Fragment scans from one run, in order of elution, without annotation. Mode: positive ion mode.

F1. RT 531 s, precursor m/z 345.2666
345.2639 (100), 343.2358 (9), 328.8491 (8), 327.2899 (6), 322.2024 (8), 302.0775 (8), 218.0125 (7), 217.0614 (10), 215.0253 (8), 205.0374 (8), 193.0170 (8), 191.0174 (13), 185.0097 (9), 166.9844 (15), 150.9690 (8), 132.9578 (10), 100.9697 (7)

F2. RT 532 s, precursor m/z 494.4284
492.9261 (6), 453.2935 (5), 446.2151 (7), 395.1620 (7), 373.2701 (6), 355.2555 (5), 338.2803 (11), 337.7769 (5), 337.2787 (8), 336.7813 (43), 336.2801 (100), 335.2832 (8), 317.2345 (5), 224.1590 (5), 207.1374 (6), 196.1440 (11), 187.1335 (8), 182.1593 (7), 178.1299 (6), 177.1019 (5), 156.1009 (5), 133.0887 (5)

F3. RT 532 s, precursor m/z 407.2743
407.2771 (7), 405.3317 (7), 381.2221 (7), 364.2205 (5), 363.2184 (6), 361.2791 (7), 347.3395 (6), 341.3032 (6), 340.2918 (25), 339.2882 (100), 339.1610 (7), 241.0856 (7), 123.9875 (5), 119.0143 (10)

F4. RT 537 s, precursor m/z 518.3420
518.3418 (100), 516.3961 (32), 515.3919 (49), 515.2767 (6), 511.9164 (8), 507.8581 (6), 382.2953 (6), 379.2737 (6), 378.2899 (6), 362.2706 (7), 340.2932 (6), 313.3153 (7), 299.2718 (6), 279.1872 (9), 263.1221 (6), 240.2272 (6), 232.1281 (6), 230.1733 (6), 197.0682 (7), 189.1638 (7), 175.0761 (6), 158.9615 (6)

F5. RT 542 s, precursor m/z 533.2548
533.2551 (100), 531.3024 (11), 530.3399 (10), 516.8099 (10), 516.2498 (10), 515.3856 (12), 515.3088 (10), 515.2435 (48), 501.2288 (24), 500.2163 (16), 477.2664 (9), 472.2600 (10), 455.2154 (10), 290.1768 (10), 250.0585 (10), 243.1141 (10), 235.1248 (10), 233.1452 (9), 191.0741 (11), 160.1126 (11), 129.0716 (11), 111.0785 (10)

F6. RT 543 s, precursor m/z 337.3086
337.3072 (100), 331.2227 (4), 322.3275 (3), 321.1815 (3), 317.2165 (3), 303.7334 (3), 303.2313 (2), 298.3219 (3), 297.3126 (3), 295.1951 (4), 294.2264 (3), 285.7325 (4), 285.2279 (4), 276.2705 (3), 270.8718 (3), 239.2442 (3), 167.1806 (3), 161.1417 (3), 127.1455 (3), 120.0785 (2), 111.1160 (4), 97.1017 (4)

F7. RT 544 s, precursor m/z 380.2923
380.2870 (100), 378.3327 (35), 342.2947 (12), 338.3368 (15), 337.3061 (16), 337.1809 (12), 333.2127 (13), 332.0947 (13), 323.1857 (13), 313.2069 (28), 300.1850 (13), 293.0792 (13), 277.1876 (17), 273.2585 (12), 269.8802 (13), 161.1366 (12), 155.0831 (26), 144.0680 (18), 126.0527 (13), 116.0711 (13), 104.0629 (13), 99.0609 (12)

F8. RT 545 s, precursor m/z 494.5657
494.5644 (100), 492.1657 (3), 491.7508 (3), 486.8069 (4), 450.2470 (3), 425.3234 (3), 418.7188 (3), 407.3328 (3), 394.2916 (3), 389.3002 (4), 381.2907 (6), 379.2787 (3), 288.9200 (3), 279.1191 (3), 273.2153 (4), 270.3116 (2), 226.9569 (4), 217.0700 (4), 212.0933 (4), 205.0229 (3), 170.0536 (4)

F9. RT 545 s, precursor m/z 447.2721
447.2715 (100), 427.3486 (8), 382.2984 (14), 380.2785 (12), 379.2803 (45), 371.7488 (10), 337.3042 (20), 331.2098 (10), 313.3009 (9), 296.2081 (8), 268.7628 (8), 243.9397 (8), 208.0960 (14), 193.1924 (9), 177.7857 (8), 151.9854 (8), 149.0261 (10), 142.0563 (8), 141.0617 (11), 139.8775 (9), 123.0429 (8), 107.0853 (8)

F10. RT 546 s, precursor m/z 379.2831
379.2823 (100), 377.7825 (2), 377.2839 (3), 375.7312 (2), 368.2268 (2), 365.2919 (2), 357.2908 (2), 343.1933 (2), 340.2610 (2), 337.2608 (2), 328.0120 (2), 313.2026 (5), 309.2522 (2), 295.2395 (3), 227.1844 (2), 217.1433 (2), 204.7807 (2), 182.2182 (2), 159.1165 (2), 157.1069 (2), 149.0974 (2), 129.9819 (2)

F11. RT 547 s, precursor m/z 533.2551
533.2539 (100), 531.3946 (6), 531.3701 (6), 531.2756 (9), 518.2305 (6), 516.2457 (26), 515.2419 (61), 506.2669 (6), 505.2587 (12), 501.2228 (10), 500.2168 (28), 487.2444 (16), 486.2011 (7), 485.1966 (8), 472.2534 (12), 471.2018 (7), 462.2423 (6), 461.2333 (6), 432.8293 (6), 425.3588 (5), 263.0734 (6), 170.0977 (5)

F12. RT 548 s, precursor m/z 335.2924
335.2933 (100), 333.3398 (6), 333.2697 (9), 333.2206 (5), 248.1986 (5), 236.1420 (7), 207.1431 (6), 189.1310 (6), 176.0809 (7), 139.9837 (6)

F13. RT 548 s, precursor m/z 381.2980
381.2985 (100), 379.2798 (25), 378.3300 (7), 378.2822 (5), 350.2722 (8), 342.2726 (6), 341.7720 (7), 337.2942 (10), 333.3181 (5), 249.1150 (5), 219.1749 (6), 210.0435 (5), 205.1998 (6), 202.1492 (5), 193.0543 (6), 167.0719 (6), 159.1154 (6), 149.1308 (6), 141.1281 (7), 129.0647 (6), 119.0903 (6), 99.0708 (6)

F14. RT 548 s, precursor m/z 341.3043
339.2851 (100), 339.2451 (7), 339.1976 (5), 324.3388 (8), 301.2065 (8), 285.2778 (14), 267.2708 (8), 265.2573 (7), 181.1614 (10), 177.1045 (8), 109.1029 (9), 101.0938 (7)

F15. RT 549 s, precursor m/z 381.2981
381.2989 (100), 379.2807 (37), 363.7875 (6), 359.2880 (7), 350.2722 (6), 342.4162 (6), 313.2167 (8), 301.2100 (6), 274.1804 (6), 263.1286 (5), 256.3001 (6), 255.0875 (6), 195.1690 (8), 194.1406 (6), 189.0243 (6), 161.1366 (6), 156.1482 (6), 147.1131 (8), 135.1169 (6), 123.1159 (6), 122.9768 (6), 98.9876 (6)

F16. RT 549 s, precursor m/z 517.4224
517.4224 (100), 515.3956 (19), 515.3547 (7), 503.4320 (6), 491.3896 (7), 487.1852 (5), 468.2458 (5), 454.3958 (4), 407.2248 (5), 381.2998 (8), 380.8841 (4), 375.3537 (5), 339.8871 (5), 300.1988 (5), 287.1568 (5), 235.1215 (5), 233.1572 (6), 221.1565 (5), 176.1549 (5), 172.9967 (5), 162.0119 (6), 105.0520 (5)

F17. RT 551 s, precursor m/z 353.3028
353.3025 (100), 343.2945 (3), 338.3146 (3), 337.3050 (3), 334.2747 (3), 331.3019 (7), 313.2917 (6), 309.2419 (3), 263.1866 (3), 247.1617 (3), 239.2410 (3), 226.1568 (4), 225.0776 (5), 210.1617 (3), 203.1493 (4), 171.1195 (3), 147.0985 (4), 145.1051 (3), 135.1169 (3), 131.0826 (3), 113.0758 (3), 101.0407 (3)

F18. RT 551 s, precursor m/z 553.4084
553.4070 (100), 551.6606 (9), 550.2335 (9), 536.3997 (18), 535.4575 (9), 533.4467 (11), 518.8518 (12), 504.2560 (10), 451.3042 (22), 443.2851 (8), 418.8758 (10), 409.3077 (10), 339.2231 (10), 321.9023 (12), 297.1957 (9), 254.1632 (10), 238.1586 (8), 229.0815 (9), 228.0794 (9), 227.0856 (8), 131.0872 (9), 115.9622 (9)

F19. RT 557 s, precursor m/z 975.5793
961.4430 (8), 838.8278 (8), 780.6056 (9), 707.3778 (8), 647.2713 (18), 646.2663 (62), 645.4224 (8), 645.2660 (100), 634.4530 (15), 544.2157 (9), 539.2174 (8), 501.4018 (8), 430.9011 (8), 369.1977 (9), 365.1894 (9), 359.9898 (8), 299.9021 (9), 283.9783 (9), 276.7469 (12), 227.9583 (10), 226.9547 (12), 218.1270 (8)

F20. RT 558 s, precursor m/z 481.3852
481.3875 (100), 479.4577 (8), 479.4053 (30), 479.3578 (8), 464.3849 (11), 463.3781 (11), 441.2843 (8), 439.1356 (9), 437.2544 (9), 379.2781 (22), 370.2654 (7), 369.2078 (8), 363.3054 (8), 353.3033 (8), 353.0563 (9), 345.2022 (7), 338.2800 (11), 324.2239 (9), 305.2498 (8), 286.3074 (9), 273.2188 (9), 210.1155 (8)

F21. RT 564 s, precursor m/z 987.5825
659.2776 (11), 658.2686 (47), 657.2678 (100)

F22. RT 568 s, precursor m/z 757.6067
392.3027 (10), 391.2994 (16), 390.2983 (100), 226.9492 (5)

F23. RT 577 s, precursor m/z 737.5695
737.5673 (100), 735.9847 (1), 735.8091 (1), 735.4852 (1), 733.5972 (1), 709.4655 (1), 703.4507 (1), 671.1185 (1), 641.8342 (1), 583.4305 (1), 539.6754 (1), 437.1571 (1), 430.9103 (1), 421.7957 (1), 398.3414 (1), 393.1448 (1), 390.3041 (1), 291.1945 (1), 285.1133 (1), 226.9525 (1), 158.9650 (1), 158.9059 (1)

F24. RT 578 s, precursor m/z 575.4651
575.4630 (81), 573.4484 (100)

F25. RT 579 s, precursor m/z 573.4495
573.4488 (100), 571.4365 (1), 571.3966 (2), 571.2682 (1), 570.3137 (1), 565.4086 (1), 551.2357 (1), 531.2383 (1), 521.4077 (1), 516.8820 (1), 509.2407 (1), 496.7071 (1), 417.3561 (1), 394.8219 (1), 387.7629 (1), 369.1560 (1), 369.0031 (1), 302.1884 (1), 299.1514 (1), 288.9218 (1), 260.2086 (1), 226.9448 (1)

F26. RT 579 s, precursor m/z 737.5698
737.5690 (100), 735.4654 (4), 734.5087 (2), 734.4547 (2), 729.6943 (2), 708.9727 (2), 692.5558 (2), 679.1498 (2), 639.4925 (3), 623.3830 (2), 594.3994 (2), 584.4343 (2), 567.4370 (2), 493.6821 (2), 453.2426 (2), 393.1651 (2), 331.2321 (2), 305.2059 (2), 298.1230 (2), 237.8671 (2), 161.0962 (2), 121.0838 (2)

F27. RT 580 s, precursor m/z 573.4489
573.4471 (100), 571.3965 (2), 570.3902 (6), 570.3602 (4), 554.3337 (2), 550.8481 (3), 540.8461 (2), 531.4863 (2), 501.2626 (2), 458.2395 (2), 451.2197 (2), 439.1092 (2), 411.9418 (2), 409.3525 (2), 405.6602 (2), 375.2922 (2), 348.3084 (2), 321.2423 (3), 312.1786 (2), 290.3089 (2), 288.9278 (2), 221.1388 (2)

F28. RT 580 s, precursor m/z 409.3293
409.3260 (100), 407.3116 (12), 391.3102 (8), 339.2491 (7), 282.3242 (8), 237.1555 (10), 173.0963 (9)

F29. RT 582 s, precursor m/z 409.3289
409.3304 (100), 407.3136 (13), 407.1727 (7), 400.3779 (5), 391.3179 (6), 387.2732 (5), 362.8468 (5), 352.3128 (5), 349.7213 (5), 346.7537 (6), 335.1484 (6), 334.2890 (5), 293.9658 (5), 290.2919 (5), 271.2913 (5), 226.9508 (8), 191.0464 (6), 166.9793 (7), 159.1168 (5), 145.0995 (5), 140.9556 (6), 95.0882 (8)

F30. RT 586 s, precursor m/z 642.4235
642.4235 (100), 640.5803 (13), 640.4715 (14), 639.7785 (9), 639.3586 (11), 622.6724 (9), 577.3952 (9), 543.3435 (9), 430.9148 (8), 391.3611 (9), 362.3464 (10), 337.1480 (9), 334.2758 (8), 301.1823 (17), 286.1122 (9), 280.1612 (9), 264.2630 (9), 261.1501 (8), 226.9508 (26), 199.1496 (8), 179.1445 (9), 174.9392 (9)

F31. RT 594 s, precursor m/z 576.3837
576.3801 (100), 574.5132 (9), 573.4434 (36), 573.3884 (28), 565.8969 (9), 565.3714 (11), 549.2486 (9), 540.8594 (11), 501.7317 (9), 409.3158 (9), 336.2567 (11), 321.2027 (10), 313.2588 (9), 310.3033 (9), 281.1980 (9), 265.1664 (10), 235.1313 (24), 225.1791 (12), 220.1098 (9), 207.0857 (10), 184.8878 (10), 152.0248 (9)

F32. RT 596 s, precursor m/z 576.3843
576.3838 (100), 574.4559 (31), 574.4036 (17), 573.8417 (10), 573.4465 (57), 573.4018 (35), 525.3422 (9), 439.0595 (9), 408.2501 (9), 373.1248 (9), 367.3215 (18), 303.1894 (9), 285.2985 (9), 271.1277 (9), 269.0800 (8), 254.0970 (9), 237.1495 (12), 235.1304 (9), 207.0661 (9), 176.1049 (10), 154.0934 (8), 95.0864 (8)

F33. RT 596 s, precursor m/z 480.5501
480.5498 (100), 478.4985 (9), 478.3625 (9), 477.4299 (7), 468.2205 (7), 459.2714 (6), 387.2657 (6), 379.2743 (6), 368.3227 (9), 367.3803 (7), 367.3145 (28), 362.1423 (6), 324.3571 (6), 310.3529 (7), 282.3110 (6), 271.3276 (6), 270.3188 (7), 267.2061 (6), 254.2817 (13), 187.1275 (7), 172.0871 (6), 140.0663 (6)

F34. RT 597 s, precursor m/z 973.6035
631.2789 (11), 630.2780 (44), 629.2742 (100)

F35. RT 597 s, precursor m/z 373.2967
373.2953 (100), 371.4124 (9), 371.3395 (8), 370.4234 (7), 370.2357 (8), 247.1466 (10), 224.9826 (6), 222.0546 (8), 219.0633 (6), 216.0104 (7), 207.0325 (10), 205.0378 (14), 204.0273 (6), 191.0222 (7), 191.0026 (7), 187.0433 (8), 177.0161 (6), 174.0483 (7), 166.9834 (8)

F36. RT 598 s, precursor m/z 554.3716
554.3729 (100), 552.3795 (5), 551.8848 (8), 551.3567 (8), 551.3075 (4), 544.3948 (3), 543.0660 (4), 539.4959 (4), 539.0152 (4), 537.0052 (3), 534.5535 (3), 528.9863 (3), 484.3371 (3), 373.2864 (4), 369.3247 (3), 367.3136 (3), 356.2317 (3), 226.9541 (3), 188.1063 (5), 160.0699 (3), 155.1031 (4), 123.1183 (4)

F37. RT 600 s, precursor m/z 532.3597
532.3575 (100), 530.4821 (3), 530.3883 (5), 530.3422 (4), 529.4217 (4), 529.3753 (5), 525.2965 (3), 521.8665 (6), 521.3559 (6), 516.3998 (3), 465.2131 (3), 451.7993 (2), 367.3148 (3), 365.0113 (3), 314.7582 (3), 314.2394 (2), 280.1948 (3), 257.1837 (3), 254.1414 (2), 226.9503 (6), 221.1833 (3), 133.0843 (3)

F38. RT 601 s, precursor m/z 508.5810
508.5821 (100), 506.5643 (6), 505.3162 (6), 495.8653 (5), 474.2963 (4), 470.4066 (4), 463.3153 (5), 371.1629 (6), 306.8918 (6), 298.1646 (5), 280.1916 (4), 270.3079 (4), 269.0801 (4), 254.1365 (5), 232.1329 (5), 221.1420 (4), 219.1045 (4), 210.1159 (6), 196.9791 (6), 155.0957 (4), 152.0717 (4), 144.0825 (5)

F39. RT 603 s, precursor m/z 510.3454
510.3471 (100), 508.8236 (5), 508.5827 (83), 508.3724 (4), 503.1245 (4), 477.9389 (4), 475.4186 (4), 474.1133 (4), 452.5146 (4), 440.1612 (7), 437.1729 (5), 380.7836 (4), 379.2743 (4), 373.2187 (5), 318.7966 (4), 279.1897 (4), 245.0047 (4), 219.2105 (4), 169.1960 (4), 165.0638 (4), 158.9739 (4), 113.0591 (5)

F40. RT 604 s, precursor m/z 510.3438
510.3449 (51), 508.5803 (100), 507.2977 (8), 474.4291 (7), 474.2904 (7), 473.2810 (6), 471.1054 (7), 451.4774 (7), 437.1926 (8), 408.8048 (7), 382.2176 (7), 374.8795 (7), 373.2048 (8), 350.3095 (6), 316.3277 (8), 314.1862 (7), 257.1420 (7), 240.9064 (7), 239.0811 (7), 238.9026 (7), 180.0861 (6), 158.9612 (7)

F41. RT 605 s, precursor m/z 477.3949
475.4050 (45), 475.3163 (100), 475.0908 (66), 474.7976 (44), 474.2860 (50), 474.0997 (55), 406.8112 (50), 391.3572 (52), 388.3784 (40), 376.2990 (43), 375.1841 (44), 372.3981 (52), 358.3191 (47), 314.1015 (41), 282.3107 (44), 242.2768 (43), 215.1830 (61), 211.0254 (45), 177.1151 (43), 168.0432 (40), 153.0598 (55), 153.0056 (42)

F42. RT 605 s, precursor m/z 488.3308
488.3333 (100), 486.5114 (7), 486.3719 (13), 485.3408 (10), 474.3814 (7), 463.2676 (9), 451.3378 (8), 447.2457 (8), 422.8714 (8), 351.8235 (9), 226.9538 (7), 212.1110 (7), 156.1507 (7), 130.9437 (9)

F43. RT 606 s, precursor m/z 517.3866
517.3860 (100), 515.4180 (4), 515.3506 (7), 475.4658 (4), 470.6996 (5), 438.3253 (4), 374.8141 (4), 243.8904 (4), 243.2102 (4), 226.0253 (5), 201.0585 (5), 184.8879 (6), 163.1311 (6), 151.1109 (4)

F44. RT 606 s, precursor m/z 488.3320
488.3343 (100), 486.5076 (11), 485.8464 (6), 485.3500 (9), 476.8164 (8), 472.8438 (9), 468.4224 (8), 463.2847 (7), 451.3548 (7), 421.2809 (7), 387.3867 (11), 353.3409 (8), 352.8098 (9), 351.6967 (10), 210.1156 (9), 207.0343 (9), 193.0848 (8), 188.1060 (7), 183.0307 (9), 174.9103 (7), 158.9637 (9), 105.0704 (8)

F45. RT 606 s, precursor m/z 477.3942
475.4631 (47), 475.3235 (57), 475.1013 (67), 474.2904 (60), 445.4073 (71), 445.3621 (64), 435.7083 (100), 421.3094 (69), 411.3441 (50), 394.8495 (60), 374.6754 (97), 367.3191 (71), 365.3418 (62), 275.1568 (71), 269.0569 (65), 257.2984 (81), 256.3097 (62), 246.8678 (72), 184.9854 (95), 169.0845 (62)

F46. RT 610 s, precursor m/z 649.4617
649.4686 (63), 647.4408 (87), 634.3052 (55), 633.3058 (59), 623.2839 (31), 603.4016 (27), 587.2643 (41), 579.3009 (34), 560.2695 (71), 559.2710 (100), 550.3075 (32), 549.2840 (63), 531.2432 (41), 524.5576 (27), 517.2578 (31), 503.2380 (34), 476.2317 (28), 451.2789 (27), 279.1629 (27), 263.1159 (27), 226.9522 (49), 158.9662 (39)

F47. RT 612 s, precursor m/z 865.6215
865.6248 (100), 861.9219 (7), 796.7820 (7), 721.5987 (8), 620.2117 (7), 573.0120 (7), 564.4164 (7), 524.6076 (8), 453.1580 (7), 452.1586 (8), 422.4869 (7), 415.3459 (8), 409.9606 (7), 395.3719 (8), 388.8577 (10), 367.3228 (19), 320.8714 (7), 301.1859 (7), 267.0204 (8), 248.1673 (9), 226.9511 (20), 216.9208 (7)

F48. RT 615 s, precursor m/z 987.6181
818.4949 (4), 765.8566 (4), 711.2657 (6), 706.8275 (5), 645.2910 (19), 644.2921 (41), 643.2886 (100), 597.5279 (4), 573.3116 (5), 529.7389 (4), 430.9120 (4), 419.8479 (4), 361.1916 (6), 313.1989 (5), 265.7273 (4), 242.9152 (4), 158.9674 (5)

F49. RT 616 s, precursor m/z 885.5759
885.5650 (10), 881.6006 (5), 643.2839 (4), 642.3486 (4), 592.2639 (5), 497.3044 (6), 496.5713 (7), 496.3004 (24), 495.5671 (9), 495.3000 (100), 494.5656 (43), 414.2682 (11), 413.2636 (24), 411.4771 (4), 362.9339 (6), 301.1401 (5), 226.9467 (10), 165.0687 (4)

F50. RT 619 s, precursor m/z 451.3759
451.3770 (100), 449.3635 (4), 449.2199 (7), 449.1883 (7), 448.4757 (4), 433.3642 (6), 414.2704 (4), 413.2686 (6), 407.7954 (4), 382.3461 (6), 380.9502 (4), 348.2303 (5), 338.3452 (4), 336.9398 (4), 336.3227 (4), 228.2269 (4), 200.2128 (6), 189.1585 (4), 184.8880 (4), 168.9862 (5), 158.9637 (4), 100.0798 (5)

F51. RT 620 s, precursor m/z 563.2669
563.2637 (100), 561.4453 (12), 561.4025 (11), 535.2693 (21), 532.2450 (32), 506.5778 (12), 505.2582 (12), 504.2447 (16), 503.2456 (25), 489.2209 (14), 479.2408 (14), 476.2613 (17), 475.2580 (13), 475.2117 (12), 430.9143 (13), 362.9256 (24), 256.2619 (12), 235.1246 (10), 226.9506 (36), 205.1514 (10), 161.0988 (10), 146.1178 (11)

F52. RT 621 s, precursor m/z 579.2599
579.2607 (100), 551.2634 (10), 539.2736 (6), 536.2733 (7), 535.2692 (23), 520.2606 (5), 507.2860 (11), 505.2534 (13), 504.2435 (13), 503.3832 (6), 503.2443 (26), 502.2407 (5), 501.2485 (10), 492.2173 (6), 480.5485 (6), 476.2605 (7), 461.2285 (7), 447.2557 (7), 422.2448 (6), 421.2440 (7), 393.7037 (6), 341.1801 (5)

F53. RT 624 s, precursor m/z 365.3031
365.3039 (100), 363.2376 (9), 363.1386 (4), 362.3085 (5), 339.1646 (5), 320.8249 (4), 319.2760 (6), 306.9747 (5), 289.0283 (6), 273.1334 (6), 259.1213 (5), 257.7614 (5), 252.8807 (6), 242.0166 (4), 226.9507 (17), 195.1061 (6), 184.8906 (7), 176.9959 (5), 158.9633 (22), 155.9791 (6), 113.0610 (5), 90.9764 (5)

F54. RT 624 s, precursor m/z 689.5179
689.5170 (100), 687.9749 (9), 687.4824 (8), 686.9521 (8), 686.5328 (10), 686.4349 (18), 671.4639 (8), 633.4260 (9), 632.4023 (8), 488.3632 (8), 390.3066 (10), 345.1715 (13), 344.7588 (8), 330.1642 (8), 288.1222 (8), 281.1081 (8), 271.1994 (8), 237.1400 (11), 204.0667 (8), 178.1098 (8), 158.9636 (10), 153.0597 (9)

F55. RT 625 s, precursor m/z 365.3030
365.3013 (100), 363.3386 (7), 363.2520 (12), 363.1855 (11), 362.2921 (6), 358.7942 (8), 338.0771 (7), 334.1545 (9), 303.9313 (8), 301.1837 (8), 285.8163 (6), 279.1595 (7), 252.8852 (12), 226.9505 (37), 206.1190 (7), 189.1585 (6), 185.8988 (6), 182.8962 (6), 176.9749 (7), 158.9648 (41), 148.9924 (7), 112.8623 (6)

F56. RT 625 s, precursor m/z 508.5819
508.5825 (100), 506.5694 (8), 506.4260 (5), 505.4914 (4), 505.3521 (8), 492.5553 (8), 468.8665 (6), 445.3177 (5), 441.3297 (9), 306.9017 (6), 288.9203 (5), 284.3242 (5), 266.2080 (5), 257.2985 (6), 256.3002 (6), 255.1417 (5), 231.0379 (5), 226.9689 (7), 192.1264 (7), 185.1371 (5), 184.8934 (5), 167.0334 (5)

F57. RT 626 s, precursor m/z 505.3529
505.3501 (71), 503.8209 (40), 503.4095 (96), 503.3820 (58), 502.5023 (37), 502.3531 (34), 468.3495 (39), 463.2782 (34), 463.1907 (36), 461.2737 (38), 445.3236 (38), 441.3183 (43), 388.8495 (47), 388.7945 (36), 320.8657 (100), 309.8586 (43), 302.1924 (33), 256.3034 (38), 211.0602 (34), 165.0867 (37), 162.9939 (37), 162.9406 (42)

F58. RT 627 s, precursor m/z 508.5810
508.5807 (100), 506.6122 (5), 506.5719 (5), 505.3318 (4), 491.6942 (5), 491.4091 (5), 445.3327 (5), 420.7827 (4), 371.1548 (4), 361.3206 (4), 350.2500 (4), 300.0092 (4), 284.3275 (4), 274.1475 (4), 270.3135 (4), 256.2993 (6), 232.1312 (4), 226.9538 (9), 223.1411 (5), 210.2167 (4), 184.8926 (5), 155.1104 (4)

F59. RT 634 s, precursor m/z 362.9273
361.3265 (17), 361.2407 (20), 360.3202 (23), 360.2368 (14), 314.8535 (8), 286.3095 (17), 280.8614 (7), 256.0199 (13), 228.9522 (7), 227.9518 (16), 226.9520 (100), 203.0928 (8), 165.1379 (16), 158.9637 (53), 151.1110 (7), 146.1900 (7), 133.0842 (8), 121.0839 (8), 90.9803 (8)

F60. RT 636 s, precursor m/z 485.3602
485.3603 (100), 483.5327 (22), 483.3568 (8), 482.5313 (65), 482.3520 (5), 482.3018 (6), 450.1169 (5), 415.1148 (7), 375.1996 (6), 362.4337 (4), 310.3492 (4), 299.2238 (4), 274.1541 (4), 267.2872 (5), 263.0867 (4), 258.2827 (6), 256.2874 (4), 255.2879 (5), 254.2866 (9), 241.2773 (4), 229.1178 (5), 158.9662 (6)

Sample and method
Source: Cyanobacteria
Mass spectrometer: maXis
Study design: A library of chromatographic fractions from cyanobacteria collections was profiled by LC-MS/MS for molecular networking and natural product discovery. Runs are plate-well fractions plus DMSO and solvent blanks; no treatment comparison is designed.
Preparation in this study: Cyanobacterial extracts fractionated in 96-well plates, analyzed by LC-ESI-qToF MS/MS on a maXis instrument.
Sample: method: LC-ESI-qToF MS/MS, maXis
Dataset: Cyanobacteria
